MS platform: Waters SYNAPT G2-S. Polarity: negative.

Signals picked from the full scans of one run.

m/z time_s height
441.133 265 1.8e3
453.167 265 1.5e3
377.176 265 1.2e3
439.154 265 7.3e2
331.171 265 4.9e2
265.142 265 3.5e2
513.147 270 1.1e3
339.139 270 8.8e2
376.163 270 6.4e2
498.195 270 2.3e2
491.204 274 1.5e3
386.149 274 1.1e3
360.143 274 9.2e2
753.279 274 4.1e2
334.129 279 1.6e3
285.077 279 1.4e3
423.160 279 6.5e2
499.171 279 6.4e2
209.116 279 6.1e2
425.174 282 2.0e3
231.122 282 1.9e3
285.168 282 1.6e3
146.961 282 7.2e2
375.195 282 3.5e2
201.112 287 1.5e3
273.167 287 8.3e2
163.940 287 2.4e2
203.001 287 2.3e2
494.046 290 2.0e3
475.105 290 1.9e3
497.087 290 1.4e3
367.131 290 1.4e3
485.064 290 1.2e3
617.090 290 1.1e3
405.108 290 9.4e2
457.161 290 9.3e2
393.232 294 1.9e3
348.157 294 1.1e3
293.099 294 1.0e3
229.142 294 8.7e2
565.077 294 7.6e2
685.078 294 6.2e2
267.157 294 3.5e2
391.190 294 3.4e2
263.087 294 2.3e2
371.129 299 8.3e2
397.855 299 3.4e2
521.113 299 2.1e2
535.205 302 2.1e3
211.132 302 1.0e3
389.165 302 7.6e2
243.878 302 6.8e2
497.152 302 6.5e2
166.086 302 5.5e2
317.876 302 3.9e2
262.109 307 1.3e3
149.060 307 1.3e3
447.179 307 1.3e3
259.179 307 1.1e3
407.182 307 7.0e2
387.232 307 3.3e2
473.154 307 3.1e2
211.906 307 2.0e2
475.827 307 1.6e2
333.089 310 1.4e3
331.112 310 5.0e2
427.115 310 3.6e2
471.138 310 3.5e2
567.062 315 1.9e3
413.212 315 1.6e3
403.154 315 1.5e3
101.941 315 9.3e2
475.192 315 7.6e2
239.090 315 7.3e2
151.922 315 6.3e2
481.198 315 4.5e2
454.169 315 3.3e2
565.173 315 2.6e2
321.178 318 1.8e3
493.199 318 1.5e3
333.151 318 1.3e3
235.924 318 1.2e3
271.153 318 9.1e2
242.941 318 7.3e2
430.172 318 4.7e2
469.168 318 3.9e2
384.930 318 3.6e2
375.199 318 3.2e2
355.134 318 2.6e2
485.158 322 2.1e3
239.901 322 1.5e3
197.081 322 1.2e3
195.912 322 1.1e3
320.148 322 1.0e3
205.085 322 9.3e2
316.943 322 9.2e2
318.134 322 6.3e2
207.930 322 3.8e2
347.202 322 3.1e2
378.914 322 3.1e2
167.917 322 2.7e2
254.915 322 2.6e2
469.161 327 1.8e3
248.958 327 1.4e3
341.153 327 1.2e3
269.100 327 1.1e3
381.114 327 1.1e3
289.882 327 8.1e2
180.972 327 7.8e2
491.142 327 4.6e2
186.928 327 4.2e2
477.165 330 1.7e3
130.966 330 1.3e3
274.109 330 1.0e3
365.192 330 7.4e2
255.120 330 6.9e2
325.125 330 5.1e2
281.147 335 7.0e2
207.100 335 4.8e2
348.142 335 4.5e2
612.256 338 1.1e3
365.882 338 2.0e2
310.927 343 3.5e2
194.904 343 2.5e2
391.155 347 2.0e3
453.130 347 1.8e3
181.084 347 1.2e3
389.144 347 5.6e2
273.131 350 1.2e3
532.166 350 1.1e3
145.061 350 1.0e3
293.147 350 5.0e2
295.113 350 4.7e2
343.171 355 1.1e3
525.257 355 9.9e2
387.232 355 6.1e2
419.187 358 1.5e3
349.145 358 1.4e3
493.159 358 8.2e2
435.180 358 5.7e2
237.111 363 1.7e3
544.266 363 1.4e3
348.144 363 1.3e3
443.146 363 1.3e3
733.231 363 9.7e2
241.142 363 9.1e2
515.200 363 8.0e2
397.107 363 6.6e2
421.199 363 5.5e2
445.164 367 2.0e3
325.124 367 8.9e2
479.145 367 7.7e2
493.198 367 5.2e2
751.339 372 1.9e3
315.141 372 1.4e3
360.180 372 9.7e2
421.145 372 9.0e2
320.149 372 8.3e2
419.128 372 6.4e2
233.078 375 1.9e3
359.129 375 1.6e3
447.159 375 1.5e3
344.148 375 1.4e3
459.179 375 1.1e3
449.231 375 1.0e3
362.157 375 9.2e2
481.263 379 1.8e3
473.194 379 1.7e3
287.146 379 1.5e3
485.194 379 1.0e3
447.179 379 9.7e2
491.200 379 9.5e2
295.163 384 1.9e3
471.214 384 1.8e3
271.117 384 1.3e3
535.301 384 1.2e3
348.179 384 1.1e3
507.269 384 1.0e3
469.163 387 2.1e3
311.146 387 2.0e3
531.268 387 2.0e3
276.125 387 1.2e3
547.264 387 1.1e3
545.251 387 1.1e3
448.218 387 1.0e3
517.255 387 8.5e2
555.232 387 7.2e2
385.218 387 7.2e2
349.182 392 2.0e3
103.004 392 1.9e3
157.014 392 1.5e3
376.175 392 1.4e3
459.195 392 1.4e3
487.209 392 1.3e3
513.224 392 1.2e3
571.263 392 1.1e3
259.153 392 9.2e2
374.160 392 9.1e2
373.182 396 2.0e3
181.122 396 1.9e3
427.226 396 1.6e3
297.167 396 1.3e3
555.268 396 9.7e2
530.288 396 9.2e2
505.159 400 2.1e3
367.207 400 1.9e3
315.177 400 1.6e3
475.245 400 1.5e3
325.161 400 8.8e2
489.226 400 7.8e2
461.177 404 1.8e3
401.211 404 1.5e3
301.199 404 1.1e3
501.260 404 1.1e3
554.255 404 1.0e3
309.167 404 8.1e2
283.151 404 6.9e2
285.167 408 1.9e3
369.223 408 1.2e3
523.206 408 1.1e3
485.266 408 1.0e3
453.242 408 1.0e3
471.252 408 9.7e2
349.197 408 8.8e2
371.239 408 8.7e2
311.183 408 8.6e2
439.226 408 7.4e2
363.176 408 6.4e2
232.057 412 1.4e3
353.194 412 1.0e3
473.268 412 6.5e2
313.198 412 5.4e2
349.162 416 1.4e3
491.277 416 1.3e3
441.242 416 1.1e3
402.189 416 1.0e3
463.191 416 1.0e3
487.282 416 9.4e2
311.165 416 8.9e2
257.173 416 7.3e2
241.142 421 1.9e3
517.291 421 1.7e3
341.192 421 1.3e3
557.248 421 1.2e3
443.258 421 1.2e3
598.201 421 1.2e3
325.198 421 1.0e3
351.213 421 7.4e2
475.283 421 7.4e2
543.271 424 1.4e3
503.277 424 1.0e3
489.299 424 6.8e2
323.183 424 5.7e2
353.228 429 1.4e3
561.220 429 1.3e3
455.256 429 9.8e2
277.140 429 9.1e2
531.305 429 8.2e2
505.293 429 7.5e2
343.208 429 6.7e2
537.261 429 6.4e2
355.207 429 4.5e2
485.230 433 2.1e3
347.166 433 1.9e3
516.282 433 1.6e3
467.219 433 1.6e3
377.213 433 1.4e3
501.296 433 9.5e2
419.258 433 9.0e2
225.058 433 8.8e2
403.227 433 7.0e2
549.257 433 6.5e2
431.258 433 6.5e2
243.158 436 1.7e3
481.272 436 1.6e3
457.237 436 1.5e3
433.236 436 1.5e3
465.202 436 1.4e3
496.254 436 5.9e2
239.901 436 5.7e2
491.312 441 1.7e3
469.236 441 1.6e3
447.251 441 1.4e3
489.204 441 1.1e3
307.151 441 1.1e3
130.966 441 8.5e2
549.184 441 6.8e2
351.158 441 6.1e2
515.312 441 5.1e2
494.236 441 4.3e2
395.164 445 1.1e3
451.226 445 1.0e3
459.251 445 1.0e3
433.273 445 9.9e2
457.273 445 8.2e2
679.353 445 6.0e2
361.160 445 4.8e2
477.239 445 3.4e2
491.220 449 9.5e2
461.267 449 5.4e2
383.203 449 4.6e2
537.253 449 4.4e2
337.198 449 4.4e2
146.959 449 2.9e2
493.234 453 2.1e3
289.620 453 1.4e3
371.202 453 1.4e3
603.228 453 1.1e3
593.357 453 8.3e2
505.329 453 7.7e2
225.061 453 6.9e2
279.157 453 6.2e2
358.165 453 2.7e2
469.273 458 1.5e3
473.267 458 1.3e3
513.298 458 8.1e2
471.288 458 8.0e2
467.258 458 5.6e2
269.173 458 4.1e2
459.289 458 3.9e2
480.266 458 2.3e2
242.942 458 2.3e2
361.218 461 1.9e3
118.927 461 9.7e2
221.152 461 4.7e2
225.067 461 4.4e2
239.076 461 1.9e2
183.011 465 5.3e2
385.217 465 4.8e2
393.165 469 1.5e3
591.343 469 1.4e3
483.287 469 1.1e3
399.196 469 8.8e2
146.938 469 5.8e2
280.608 469 4.8e2
473.301 469 4.5e2
485.301 469 4.4e2
379.207 469 4.3e2
373.217 469 3.4e2
409.217 469 2.8e2
179.054 469 2.4e2
311.218 469 1.6e2
289.615 473 1.7e3
600.216 473 6.9e2
599.312 473 2.8e2
196.903 473 2.4e2
307.189 477 3.2e2
238.835 477 2.2e2
166.909 477 1.9e2
375.233 481 4.6e2
150.915 481 3.9e2
267.140 481 2.0e2
479.220 486 1.5e3
411.231 486 7.0e2
146.923 486 4.0e2
328.180 486 3.4e2
260.913 486 2.1e2
485.268 489 7.4e2
174.863 489 3.4e2
399.231 489 2.5e2
260.915 489 1.8e2
199.848 492 2.3e2
529.293 497 5.2e2
395.242 497 3.3e2
295.133 501 4.9e2
489.269 501 3.1e2
176.858 501 2.1e2
196.919 501 1.9e2
231.930 505 2.8e2
148.918 505 2.4e2
250.837 505 2.0e2
573.170 509 9.2e2
240.908 509 3.2e2
306.824 509 1.2e2
295.225 514 8.0e2
102.949 514 4.9e2
349.201 514 2.6e2
614.809 514 1.3e2
233.153 517 5.4e2
187.941 517 3.1e2
313.235 517 2.8e2
137.024 517 2.5e2
425.250 517 1.8e2
311.165 520 9.2e2
309.171 520 6.5e2
192.929 520 4.3e2
474.277 520 3.0e2
351.217 520 1.5e2
297.240 525 1.8e3
328.899 525 5.2e2
437.213 529 2.3e2
396.885 533 5.2e2
195.905 533 3.4e2
400.905 533 2.5e2
354.825 533 1.3e2
353.193 537 3.6e2
250.142 541 4.4e2
142.928 541 1.7e2
264.158 545 8.1e2
367.242 548 7.8e2
